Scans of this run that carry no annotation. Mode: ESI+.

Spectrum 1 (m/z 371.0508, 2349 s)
129.0393:4;
147.0983:4;
161.0610:3;
195.0010:34;
237.0733:3;
241.1918:8;
259.2857:16;
269.0148:4;
286.9895:3;
294.9755:14;
311.1389:14;
312.7248:2;
328.9850:100;
352.2239:3;
353.0641:26;
354.1230:3;
355.0374:96;
355.6677:3

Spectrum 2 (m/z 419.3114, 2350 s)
113.0821:3;
127.0777:44;
141.0835:2;
149.0167:15;
261.1272:11;
275.0587:100;
275.7721:5;
289.1309:6;
293.1652:13;
307.2333:2;
359.1619:2;
377.1227:3;
401.3048:7;
402.2737:4

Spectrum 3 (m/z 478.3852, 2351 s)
100.1113:28;
104.9609:22;
124.9989:64;
149.0215:26;
152.1109:17;
157.0529:17;
169.0917:17;
184.0721:100;
195.9451:19;
201.2480:21;
309.9503:20;
333.0177:19;
419.2542:40;
424.7685:20

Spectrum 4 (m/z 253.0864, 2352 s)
121.0655:2;
138.0440:23;
139.1248:3;
151.0862:3;
154.1284:3;
156.1622:4;
178.1447:20;
179.1617:3;
180.1027:3;
181.1643:2;
193.1271:8;
194.2424:5;
195.1604:11;
196.0986:82;
197.1541:4;
207.2320:2;
210.1887:4;
210.9745:19;
217.2028:5;
225.0874:2;
235.1409:100;
236.1352:38

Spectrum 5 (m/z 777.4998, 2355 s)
95.0850:4;
129.0537:11;
131.0843:3;
155.0093:9;
171.1152:4;
184.0718:46;
185.0752:6;
185.1308:5;
199.1467:4;
213.1619:8;
223.1466:4;
227.1778:5;
267.2094:4;
269.2242:14;
283.2395:7;
293.2241:36;
295.2412:4;
311.2345:46;
313.2711:100;
367.2602:7;
385.2706:58;
777.4993:13

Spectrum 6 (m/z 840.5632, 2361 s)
91.0540:2;
95.0848:2;
119.0852:2;
124.9989:2;
184.0720:100;
313.2720:8;
385.2712:26;
437.2011:29;
438.2047:24;
509.1994:7;
510.2039:8;
623.5044:2;
766.4250:4

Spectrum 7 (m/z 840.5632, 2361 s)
183.9868:4;
293.2634:3;
311.2457:3;
313.2457:13;
385.2158:100;
385.8208:4;
437.2069:13;
438.2414:10;
449.2119:3;
509.2685:3;
510.2682:3;
623.4977:14;
655.5284:20;
759.5083:16;
766.4810:5;
777.5447:17;
795.6228:9;
822.6528:7

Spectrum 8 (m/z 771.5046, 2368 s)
183.9646:6;
313.2951:6;
314.3220:3;
342.3689:3;
361.2772:6;
597.4314:13;
598.5017:16;
599.4991:100;
600.6235:4;
617.6545:2;
630.5911:5;
711.3817:2;
712.5535:19;
713.5109:5;
753.5828:21

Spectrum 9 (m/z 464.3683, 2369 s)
111.9342:21;
124.9987:100;
132.0601:22;
149.0219:57;
155.0212:22;
161.1451:23;
171.1363:57;
184.0719:83;
193.0356:21;
226.2585:25;
230.0285:22;
368.0230:25;
396.8957:22;
400.3712:20;
402.7994:20;
446.3513:26

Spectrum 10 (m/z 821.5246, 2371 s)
130.9644:3;
135.1160:6;
156.0015:3;
167.0849:3;
184.0718:49;
185.0744:6;
223.1477:4;
225.0892:3;
248.8398:3;
269.2249:7;
270.3376:3;
293.2249:10;
311.2341:19;
312.8087:4;
339.2866:100;
351.2955:4;
385.2705:32;
422.8995:4;
512.7215:4;
578.1765:3;
614.5595:5;
697.3591:3

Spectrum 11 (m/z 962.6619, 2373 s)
415.2344:4;
471.2953:16;
527.3209:45;
563.3816:2;
581.2402:14;
583.4338:10;
598.7727:3;
619.3094:11;
636.6560:7;
637.2898:61;
639.5094:14;
675.3083:42;
691.4731:2;
693.2228:100;
731.4027:76;
749.3491:86;
787.5361:11;
805.5214:3;
843.4829:2;
899.7549:2;
906.6337:2;
945.1908:3

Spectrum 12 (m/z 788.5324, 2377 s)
184.0336:100;
184.9953:9;
198.9174:13;
385.4109:2;
401.3137:4;
404.3737:2;
463.4063:3;
481.2420:2;
511.4315:3;
524.3531:3;
533.2610:3;
599.4771:4;
602.7098:3;
603.5605:49;
604.7180:2;
616.7231:3;
647.5272:26;
715.5278:3;
728.0396:2;
729.4561:2;
770.4933:30;
771.4410:8

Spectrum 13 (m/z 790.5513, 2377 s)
573.4976:100;
574.4067:2;
605.5415:24;
619.4895:18;
772.5699:2

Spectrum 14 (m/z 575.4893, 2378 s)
134.0691:7;
135.0591:7;
145.0497:8;
159.0229:8;
160.1029:9;
173.0566:8;
174.0538:7;
239.2390:12;
240.2155:16;
241.1209:8;
261.1921:11;
262.1048:11;
263.1916:12;
300.1680:7;
301.1928:6;
313.2021:6;
317.2616:15;
318.2136:25;
319.2570:31;
501.4443:11;
557.4004:14;
575.4938:100

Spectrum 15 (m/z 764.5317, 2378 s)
184.0717:100;
185.0751:10;
186.0762:5;
385.2693:3;
547.4669:4;
623.4978:16

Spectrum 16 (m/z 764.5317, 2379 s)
183.9876:21;
185.0137:4;
380.3066:3;
386.2727:3;
399.2232:4;
400.2292:2;
401.2945:8;
435.2082:6;
437.2422:12;
483.1828:3;
485.2223:3;
526.4568:3;
547.5308:16;
579.5289:8;
622.4258:2;
623.4625:100;
624.5703:4;
703.5267:4;
706.6174:7;
721.3232:4;
746.5447:36;
747.5497:10

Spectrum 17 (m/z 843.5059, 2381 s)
91.0536:3;
93.0693:3;
95.0849:3;
107.0846:2;
119.0848:2;
120.9653:57;
121.1003:4;
135.1159:4;
176.9908:3;
184.0719:41;
195.0012:13;
339.2868:100;
351.2136:6;
361.2685:8;
385.2709:64;
407.2527:82;
425.2625:4;
441.2336:4;
459.2450:55;
487.2087:13;
505.2284:82;
507.2453:2

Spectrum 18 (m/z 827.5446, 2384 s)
184.0274:94;
184.9802:13;
341.2927:14;
402.2023:17;
515.1523:18;
642.6313:22;
655.6820:15;
668.4771:14;
686.6218:54;
687.4644:17;
727.6841:14;
740.4641:13;
741.4536:15;
753.3428:16;
767.5601:94;
768.4993:16;
769.7533:27;
771.4991:10;
784.4645:14;
791.4811:17;
809.6815:100;
810.5094:24

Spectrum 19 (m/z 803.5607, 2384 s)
124.9989:2;
184.0717:100;
185.0750:11;
293.2233:3;
311.2335:4;
339.2866:17;
385.2704:4

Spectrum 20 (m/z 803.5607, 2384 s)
184.0224:60;
185.0259:11;
199.1006:3;
231.0453:6;
269.2079:8;
293.2739:8;
311.2736:13;
339.2268:100;
367.3247:5;
385.2624:66;
465.3056:16;
475.3171:6;
525.2705:6;
573.4877:7;
649.4803:11;
662.5940:7;
711.4185:3;
729.5464:5;
744.6721:3;
745.5836:4;
747.5863:5;
785.5510:64

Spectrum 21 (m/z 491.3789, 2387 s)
246.2878:8;
281.2388:6;
294.1989:6;
308.1722:6;
379.4163:6;
399.1420:5;
403.0988:8;
412.2039:7;
427.4415:10;
428.3463:32;
431.2734:17;
432.3860:13;
433.3735:15;
435.2278:12;
445.3462:9;
446.4176:29;
447.4426:6;
449.2259:11;
455.4331:24;
461.8610:8;
473.3723:100;
474.3669:23

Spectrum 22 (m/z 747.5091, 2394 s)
183.9792:90;
313.2307:58;
337.1913:100;
364.4070:65;
365.3163:24;
383.1732:27;
384.2892:26;
463.3074:7;
491.4118:7;
496.4028:10;
562.4698:33;
575.5701:13;
606.5341:64;
607.9774:7;
649.5442:42;
650.6765:8;
687.3519:7;
689.5005:9;
711.5779:45;
712.2644:6;
729.5425:66;
730.5822:9

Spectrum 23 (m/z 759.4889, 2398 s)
181.0634:5;
184.0128:56;
185.0561:11;
199.0897:6;
209.0305:6;
210.9826:9;
237.0702:6;
239.0624:6;
293.1541:22;
311.1766:8;
313.2164:26;
349.2429:15;
367.2092:10;
375.1754:15;
393.2841:7;
449.2199:100;
491.2932:7;
503.2386:33;
574.5049:38;
623.4725:29;
741.4966:9;
759.4873:40

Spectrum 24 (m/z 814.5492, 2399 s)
183.9956:53;
185.0429:6;
198.9496:3;
313.1951:3;
437.2062:13;
485.3188:3;
558.2394:2;
597.4768:45;
628.6677:2;
629.5543:100;
630.4067:3;
643.5807:4;
673.6837:6;
740.5642:4;
755.3879:10;
756.6002:2;
771.6877:3;
796.6061:23

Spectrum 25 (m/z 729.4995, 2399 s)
97.0864:5;
146.9805:16;
155.0092:20;
168.8514:5;
180.8447:4;
184.0716:100;
185.0759:10;
186.0757:5;
195.0016:19;
228.7558:4;
236.7303:4;
272.7864:4;
302.7299:5;
337.2714:30;
393.0395:4;
452.2707:5;
524.4659:8;
546.4569:8;
664.3063:4;
664.9911:4

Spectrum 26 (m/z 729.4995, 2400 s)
184.1437:5;
194.9809:3;
313.2939:8;
337.2044:100;
393.2437:6;
535.6250:3;
546.5537:5;
557.5200:9;
669.4414:5;
670.5504:34;
711.4803:58;
712.5403:3;
720.4264:2;
729.5096:6

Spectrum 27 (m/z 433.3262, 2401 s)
85.0993:47;
99.1208:24;
127.0799:89;
141.0966:100;
148.9666:11;
167.0822:4;
239.1526:4;
275.0585:98;
289.1401:76;
293.1383:55;
307.1694:49;
313.2961:3;
320.8634:12;
322.9069:10;
323.9707:3;
415.3223:6

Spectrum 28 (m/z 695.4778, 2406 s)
184.1016:34;
185.0385:11;
195.1732:12;
457.2328:18;
470.0232:12;
494.3696:17;
552.4435:14;
554.5809:14;
569.5642:13;
571.5602:13;
619.2563:16;
635.2689:11;
636.3698:35;
637.4467:14;
638.5480:19;
644.5892:14;
647.7196:10;
659.5756:15;
663.5574:11;
677.4353:100;
678.4351:39;
686.0931:19

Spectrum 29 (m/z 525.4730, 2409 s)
110.1481:6;
123.0646:10;
124.0655:10;
138.1488:6;
139.1304:3;
184.0309:24;
184.8817:6;
211.1728:41;
212.1489:56;
213.1486:20;
222.1493:7;
229.1703:3;
239.1865:34;
240.2422:57;
241.2314:22;
467.4316:5;
469.2725:3;
479.3400:3;
489.4123:4;
507.3785:100;
508.3439:8;
509.2116:5

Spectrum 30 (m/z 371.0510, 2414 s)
128.9818:5;
146.9634:4;
161.0955:2;
194.9845:33;
203.1984:3;
237.1557:2;
241.1476:7;
259.1528:20;
268.2433:2;
268.9205:5;
287.0950:2;
294.9508:15;
311.0334:10;
313.0520:3;
328.9535:100;
329.9049:5;
353.0906:27;
354.2684:4;
355.0673:13

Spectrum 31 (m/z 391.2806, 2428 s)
113.0471:34;
148.9446:81;
166.9712:20;
261.0026:23;
279.0729:100;
280.1920:3;
373.2365:7;
374.2898:19

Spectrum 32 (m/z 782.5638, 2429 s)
183.9807:100;
364.1890:8;
419.3246:6;
496.3500:2;
597.4680:79;
599.4578:4;
623.6347:2;
641.4999:41;
721.4788:3;
723.5912:18;
724.4364:3;
764.4995:29

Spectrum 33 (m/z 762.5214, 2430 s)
184.0108:100;
185.0949:10;
186.0783:2;
339.1964:3;
399.3284:5;
450.2467:3;
480.3394:2;
498.3857:2;
577.5748:10;
620.4670:2;
621.5468:28;
744.5858:56;
745.6272:5

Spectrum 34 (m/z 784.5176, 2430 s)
183.9709:68;
185.0350:3;
455.2253:7;
474.3272:2;
568.3173:3;
599.4703:100;
643.5033:27;
725.4816:3;
766.4806:7

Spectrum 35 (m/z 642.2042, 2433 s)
207.0585:5;
223.0712:16;
355.0768:43;
371.0541:51;
445.0989:36;
577.1772:6;
579.5952:2;
593.0789:100;
593.9608:2;
597.4276:14;
607.2206:24;
624.5809:6

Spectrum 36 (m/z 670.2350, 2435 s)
206.9657:5;
222.9931:22;
339.3509:3;
355.0796:100;
369.2790:3;
371.0175:93;
428.9473:4;
445.0681:44;
464.1068:4;
498.3336:4;
546.7233:3;
572.5232:6;
577.1894:11;
593.1097:68;
597.2356:3;
607.1513:20;
610.7659:3;
612.6564:5;
635.6500:3;
640.4029:4;
652.2852:22;
653.3579:7

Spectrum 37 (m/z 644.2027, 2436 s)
223.0570:5;
224.0499:4;
225.1048:4;
355.0796:12;
356.0086:10;
357.0717:22;
371.1732:17;
372.1697:11;
373.0422:30;
403.3062:6;
404.4023:8;
445.1599:8;
446.2210:8;
447.1847:21;
579.1926:5;
581.3389:3;
595.0474:100;
596.3849:4;
609.2396:22;
625.5353:3;
626.5413:9;
627.5296:5

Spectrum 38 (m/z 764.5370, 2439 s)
183.9966:41;
185.0807:4;
186.0488:2;
401.2802:2;
404.3244:4;
462.4286:3;
547.4945:65;
579.6648:10;
611.3727:3;
623.5170:100;
624.6276:3;
689.3707:3;
690.4148:3;
692.7229:2;
706.5867:16;
707.5048:2;
721.5242:4;
728.5109:4;
746.4902:42;
747.4807:4

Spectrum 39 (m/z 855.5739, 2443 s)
184.0963:10;
293.1189:5;
339.2228:5;
389.3453:8;
469.4272:8;
495.2691:19;
517.2367:30;
524.5522:13;
549.4930:7;
550.5212:24;
670.5643:57;
696.5590:6;
698.5323:9;
725.3994:6;
754.4912:9;
779.3999:6;
781.3523:6;
792.5948:7;
794.9795:8;
796.4215:12;
837.5446:100;
838.3936:5

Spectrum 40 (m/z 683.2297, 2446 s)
195.0036:18;
281.3333:15;
285.1255:14;
313.3213:14;
397.3676:15;
429.1290:74;
445.3189:22;
494.4375:15;
499.0963:14;
502.5154:18;
540.2427:15;
548.3893:17;
553.4299:20;
589.4372:13;
624.6080:38;
625.5946:45;
626.4529:18;
636.5089:14;
638.3925:28;
647.3680:18;
664.8935:33;
665.5491:100

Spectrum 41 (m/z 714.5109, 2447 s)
184.0380:100;
351.3240:27;
433.4485:10;
456.2183:6;
475.3344:5;
531.7035:10;
573.7285:8;
578.6602:11;
590.4333:5;
591.4039:8;
623.4293:5;
633.6827:8;
640.4645:6;
651.5824:8;
654.5811:8;
655.5031:29;
656.5430:7;
669.3472:5;
670.5188:7;
696.5576:36;
697.6912:17;
714.5018:46

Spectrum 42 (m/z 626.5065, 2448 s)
145.1301:19;
157.1770:20;
172.1165:22;
200.0913:21;
211.1320:23;
213.1172:23;
293.2753:20;
294.2371:20;
311.1851:32;
313.3003:79;
314.3332:78;
315.2826:96;
316.2599:57;
341.2967:25;
368.2305:20;
370.3548:24;
385.3107:25;
563.4514:33;
568.3964:24;
608.4205:72;
609.4076:31;
626.5103:100

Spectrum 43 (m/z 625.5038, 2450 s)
129.0267:13;
131.0783:13;
142.9864:12;
144.9945:11;
157.0048:12;
159.1911:14;
169.1671:13;
183.0790:11;
184.1177:12;
185.0950:12;
199.0286:14;
201.1504:12;
212.1384:12;
239.1396:19;
240.1128:13;
294.2344:11;
313.2127:55;
314.2123:100;
315.2026:51;
368.2875:25;
369.3301:15;
607.5161:13

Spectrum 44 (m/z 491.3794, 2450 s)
123.0128:5;
193.0657:8;
195.0353:7;
283.2713:8;
297.0599:6;
305.2793:6;
310.2238:6;
321.0829:5;
367.1538:6;
391.0948:5;
402.0250:5;
403.1509:15;
427.2428:7;
428.2090:18;
431.3075:17;
432.8278:7;
433.4845:8;
435.4243:6;
446.3589:100;
473.3239:78;
474.2953:11;
475.2268:7

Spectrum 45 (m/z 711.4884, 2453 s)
154.9236:9;
189.0873:3;
194.9309:3;
210.9626:10;
245.2471:10;
263.1819:12;
283.1750:6;
301.1742:19;
313.2198:4;
319.1895:12;
375.1824:20;
393.1855:17;
399.3177:4;
431.2484:3;
449.2133:22;
455.2382:11;
473.2786:4;
503.3000:3;
539.4884:5;
557.4271:4;
575.4852:41;
711.4904:100

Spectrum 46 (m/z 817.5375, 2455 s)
183.9398:50;
185.0434:7;
362.2458:7;
461.0895:5;
463.1488:5;
479.1069:5;
505.3480:8;
573.5325:7;
576.3776:5;
599.5725:16;
600.5071:100;
601.3929:6;
632.5702:23;
645.5143:19;
736.4443:4;
754.4840:4;
757.9022:7;
758.5841:5;
759.6180:9;
772.5702:5;
799.4928:26;
800.3977:13

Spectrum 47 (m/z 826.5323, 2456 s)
183.9760:100;
184.8845:3;
498.3505:2;
524.1971:3;
542.3343:3;
641.6088:3;
685.6316:16;
767.6215:3;
808.7064:18;
809.6168:2

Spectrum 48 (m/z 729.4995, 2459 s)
184.0807:8;
245.1870:3;
313.2023:11;
337.2046:100;
337.9636:4;
393.3552:4;
546.5381:2;
670.5721:9;
711.4565:76

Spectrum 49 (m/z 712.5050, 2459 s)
154.9708:13;
176.0229:9;
184.0178:9;
210.9515:13;
246.2741:10;
263.2210:9;
264.2155:13;
302.3204:20;
303.3091:11;
376.3409:32;
377.1819:10;
394.2342:12;
450.1969:20;
451.3039:15;
456.1057:8;
457.2673:14;
576.5676:8;
577.5229:76;
654.4373:100;
657.5745:11;
695.5497:18;
696.4294:9

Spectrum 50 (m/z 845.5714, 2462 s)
120.9653:14;
124.9985:3;
184.0716:100;
185.0753:11;
217.1569:3;
219.1723:16;
337.2719:3;
339.2863:20;
387.2863:13;
389.3015:4;
409.2670:9;
411.2870:3;
457.2368:3;
459.2426:11;
507.2423:9;
509.2564:4

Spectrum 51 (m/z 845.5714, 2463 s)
184.0534:15;
217.1133:10;
219.1053:29;
346.1660:20;
409.3138:7;
457.1948:19;
459.2251:48;
460.0914:5;
489.2559:4;
507.2442:100;
509.3218:20;
564.2961:73;
574.6408:4;
576.2750:6;
583.6272:4;
584.6261:5;
632.2700:63;
660.6527:39;
688.3580:9;
785.5753:5;
786.5179:12;
827.6470:23

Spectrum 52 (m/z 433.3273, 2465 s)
85.0960:39;
99.1069:15;
127.0543:64;
141.0606:67;
148.9874:9;
273.9450:3;
275.0998:100;
289.0475:94;
293.1047:20;
307.2066:22;
320.8544:5;
322.9224:4;
388.3494:10;
415.2387:2

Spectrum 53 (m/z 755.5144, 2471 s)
95.0848:5;
98.9831:3;
107.0850:2;
124.9992:5;
135.1161:3;
146.9805:4;
155.0094:24;
184.0720:100;
185.0755:17;
195.0016:7;
265.2577:2;
320.8539:3;
337.2720:14;
339.2873:4;
368.2321:3;
442.1543:2;
465.3451:2;
527.4802:10;
572.4684:3;
601.5005:3;
630.9197:2;
681.4810:3

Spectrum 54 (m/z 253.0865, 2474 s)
98.1315:3;
138.1084:30;
139.0563:2;
168.9971:3;
178.1711:20;
193.1266:6;
194.2346:5;
195.1621:8;
196.1655:56;
197.1655:3;
207.2418:2;
210.9938:17;
217.2452:3;
221.2251:5;
235.1816:100;
236.1789:38

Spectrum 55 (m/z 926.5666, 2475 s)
286.9720:100;
572.1407:5;
579.6608:6;
596.2769:4;
600.3402:7;
613.2812:4;
624.3556:7;
663.5320:13;
671.2828:9;
732.6625:12;
765.5598:20;
839.6564:10;
841.8917:7;
842.5996:6;
853.5620:6;
855.5227:5;
866.4120:10;
868.6765:12;
880.6329:6;
891.6738:5;
908.5953:18;
909.5416:13

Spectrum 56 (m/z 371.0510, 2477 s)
110.9837:4;
129.0081:13;
147.0218:12;
161.0483:5;
194.9886:30;
203.1165:4;
237.0207:4;
241.0725:21;
244.1045:6;
253.0489:3;
259.0366:44;
260.1835:5;
269.0186:5;
287.1167:4;
288.1973:4;
294.9043:13;
310.9900:7;
328.9651:100;
352.4192:5;
353.0859:32;
353.9818:3;
355.0587:34

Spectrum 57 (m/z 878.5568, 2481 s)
208.1019:10;
286.8519:14;
565.2458:14;
599.4706:29;
615.6969:13;
618.4838:22;
622.1155:12;
693.5610:96;
695.0330:12;
725.3933:13;
737.8822:11;
780.6183:19;
791.5857:100;
792.6990:16;
796.6045:10;
816.3130:32;
818.6093:21;
819.5590:14;
820.4751:31;
846.4277:18;
860.4836:37;
861.4969:10

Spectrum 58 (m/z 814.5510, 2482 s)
183.9863:77;
185.0374:10;
485.2639:3;
597.5339:12;
620.5125:2;
627.6384:4;
628.4911:3;
629.5194:100;
673.5853:5;
751.5742:2;
755.5320:3;
756.5773:2;
779.6267:3;
796.5468:29;
797.6019:3

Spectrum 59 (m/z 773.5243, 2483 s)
183.9734:100;
184.7958:11;
337.2559:59;
339.2909:83;
383.3126:7;
384.4159:10;
389.3198:10;
390.3463:18;
391.3573:6;
444.3972:5;
445.3848:6;
588.5556:32;
601.5399:17;
632.6318:25;
675.5000:23;
686.3726:9;
710.5099:8;
714.5599:9;
715.5403:22;
737.5288:18;
755.4940:59;
756.6531:22

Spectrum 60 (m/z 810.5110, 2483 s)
183.9986:9;
623.4894:9;
624.5353:15;
625.5180:100;
626.5543:3;
669.5465:14;
792.5742:4

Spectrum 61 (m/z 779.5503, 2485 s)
184.0685:7;
231.0633:16;
295.2103:10;
313.1900:19;
339.3322:2;
361.3327:4;
369.2892:9;
387.2749:100;
388.0104:3;
449.2192:3;
519.3890:5;
523.2467:2;
549.5739:17;
550.5286:5;
562.4793:5;
626.3073:3;
638.6460:3;
683.8613:3;
692.6299:9;
718.5237:3;
761.5852:47;
762.5442:3

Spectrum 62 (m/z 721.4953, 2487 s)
184.0093:100;
185.0112:28;
185.9894:7;
327.3950:6;
362.3767:6;
419.2835:5;
464.2853:6;
466.3362:5;
468.3628:7;
469.4743:7;
497.4269:12;
521.5735:7;
527.3773:5;
549.5813:29;
550.5412:11;
580.5093:8;
623.4909:9;
640.5056:6;
658.6682:16;
662.4878:11;
703.6140:64;
704.7039:9

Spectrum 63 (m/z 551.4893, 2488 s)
121.1217:9;
123.0648:13;
135.1425:15;
137.0699:14;
149.0526:11;
150.0772:10;
151.0892:9;
219.1661:21;
220.1744:21;
221.2173:11;
237.1815:90;
238.1715:100;
239.1885:82;
240.1854:61;
241.1632:21;
293.3036:9;
294.3190:18;
295.3081:10;
476.4502:14;
477.4325:13;
495.2247:13;
533.4340:8

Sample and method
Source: Mus musculus
Study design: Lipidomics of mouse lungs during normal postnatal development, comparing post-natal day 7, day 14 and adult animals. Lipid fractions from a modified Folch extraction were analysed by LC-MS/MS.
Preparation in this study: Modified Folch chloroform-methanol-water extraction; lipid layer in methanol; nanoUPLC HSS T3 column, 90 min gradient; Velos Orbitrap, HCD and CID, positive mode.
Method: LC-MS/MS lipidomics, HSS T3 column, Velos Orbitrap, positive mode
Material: lung
Strain: C57BL/6J
Project: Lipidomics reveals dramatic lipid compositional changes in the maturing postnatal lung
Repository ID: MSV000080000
